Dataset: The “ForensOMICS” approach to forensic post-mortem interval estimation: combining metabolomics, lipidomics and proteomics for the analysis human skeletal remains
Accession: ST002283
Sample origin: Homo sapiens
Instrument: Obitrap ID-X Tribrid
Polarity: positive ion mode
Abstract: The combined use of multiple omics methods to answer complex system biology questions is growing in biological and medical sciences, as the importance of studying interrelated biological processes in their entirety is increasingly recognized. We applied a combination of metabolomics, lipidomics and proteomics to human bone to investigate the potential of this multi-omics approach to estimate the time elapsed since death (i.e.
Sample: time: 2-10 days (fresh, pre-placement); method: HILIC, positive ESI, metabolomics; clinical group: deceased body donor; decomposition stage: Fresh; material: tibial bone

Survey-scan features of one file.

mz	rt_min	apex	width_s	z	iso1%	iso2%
777.542	9.61	5.8e4	17	-	-	-
186.134	9.61	4.6e4	5	-	-	-
265.126	9.62	1.7e5	6	1	14	-
424.896	9.62	6.1e4	18	-	-	-
168.074	9.62	5.4e4	6	-	-	-
243.144	9.63	6.1e4	6	-	-	-
217.129	9.64	9.6e4	4	-	-	-
412.219	9.65	5.3e4	3	-	-	-
302.170	9.65	5.2e4	10	-	-	-
148.042	9.65	5.1e4	5	-	-	-
284.091	9.65	4.1e4	4	-	-	-
682.495	9.66	7.9e4	3	-	-	-
651.308	9.66	6.7e4	3	1	34	-
419.201	9.66	6.6e4	3	-	-	-
399.235	9.66	5.9e4	6	-	-	-
397.219	9.66	5.6e4	4	-	-	-
534.051	9.67	4.7e4	3	-	-	-
355.197	9.68	4.1e4	5	-	-	-
356.192	9.71	1.3e5	4	1	15	-
182.089	9.71	1.0e5	3	-	-	-
259.150	9.71	9.2e4	5	-	-	-
378.174	9.71	8.1e4	4	-	-	-
328.197	9.71	8.0e4	5	-	-	-
330.187	9.71	5.4e4	4	-	-	-
353.868	9.71	5.1e4	18	-	-	-
223.191	9.71	4.6e4	3	-	-	-
112.099	9.71	4.3e4	3	-	-	-
625.330	9.71	4.0e4	3	-	-	-
126.054	9.75	2.8e5	5	-	-	-
396.224	9.75	1.2e5	5	1	23	-
122.081	9.75	9.6e4	5	-	-	-
233.086	9.75	8.3e4	3	-	-	-
508.658	9.75	5.9e4	3	-	-	-
523.335	9.75	5.4e4	3	-	-	-
239.111	9.75	5.0e4	10	-	-	-
592.418	9.75	4.6e4	9	-	-	-
336.163	9.75	4.4e4	5	-	-	-
350.179	9.76	6.6e4	5	-	-	-
366.175	9.76	6.0e4	6	-	-	-
407.201	9.78	7.1e4	5	-	-	-
380.003	9.78	4.4e4	5	-	-	-
312.015	9.79	1.2e5	5	-	-	-
133.073	9.79	8.7e4	4	-	-	-
329.091	9.79	8.4e4	3	-	-	-
298.980	9.79	7.5e4	5	-	-	-
244.027	9.79	6.8e4	4	-	-	-
307.109	9.79	6.5e4	3	-	-	-
534.264	9.79	4.9e4	3	-	-	-
418.206	9.79	4.7e4	6	-	-	-
581.314	9.79	4.3e4	3	-	-	-
397.079	9.79	4.1e4	3	-	-	-
320.962	9.79	4.0e4	5	-	-	-
136.048	9.80	3.2e5	4	1	6	-
114.066	9.80	7.8e4	5	-	-	-
366.968	9.80	5.8e4	5	-	-	-
307.137	9.81	2.3e5	4	1	11	-
244.128	9.81	2.2e5	4	1	10	-
490.238	9.81	1.2e5	4	1	23	-
173.460	9.81	1.1e5	2	-	-	-
188.102	9.81	9.7e4	5	-	-	-
210.084	9.81	9.1e4	4	-	-	-
599.379	9.81	5.6e4	6	-	-	-
535.900	9.81	4.8e4	5	-	-	-
622.103	9.81	4.5e4	4	-	-	-
342.185	9.81	4.1e4	4	-	-	-
393.186	9.81	4.1e4	4	-	-	-
161.092	9.82	1.9e5	4	-	-	-
285.155	9.82	1.5e5	4	-	-	-
322.148	9.82	9.7e4	5	-	-	-
205.055	9.83	1.1e5	4	-	-	-
300.166	9.83	6.3e4	5	-	-	-
341.181	9.84	1.6e5	6	-	-	-
295.137	9.84	4.7e4	5	-	-	-
273.042	9.84	4.1e4	4	-	-	-
315.165	9.86	6.0e4	5	-	-	-
198.087	9.88	2.6e5	4	1	8	-
125.986	9.88	1.3e5	51	-	-	-
430.913	9.88	7.5e4	9	-	-	-
294.938	9.88	5.9e4	13	-	-	-
424.896	9.88	4.6e4	8	-	-	-
498.900	9.88	4.2e4	8	-	-	-
239.111	9.88	4.0e4	4	-	-	-
690.493	9.89	4.8e4	5	-	-	-
216.922	9.91	6.7e4	24	-	-	-
174.459	9.92	1.3e5	7	3	42	-
469.240	9.92	6.4e4	5	-	-	-
299.170	9.92	6.1e4	6	-	-	-
302.181	9.92	5.2e4	6	-	-	-
281.121	9.92	4.3e4	5	-	-	-
168.074	9.97	1.4e5	4	-	-	-
287.218	9.98	1.1e5	4	-	-	-
398.203	9.98	6.2e4	7	-	-	-
393.186	9.98	6.0e4	4	-	-	-
392.190	9.98	5.3e4	4	-	-	-
253.126	9.99	1.1e5	4	-	-	-
324.163	9.99	6.2e4	5	-	-	-
231.144	9.99	4.3e4	4	-	-	-
437.211	9.99	4.2e4	4	-	-	-
475.227	9.99	4.0e4	5	-	-	-
265.156	10.00	4.6e4	3	-	-	-
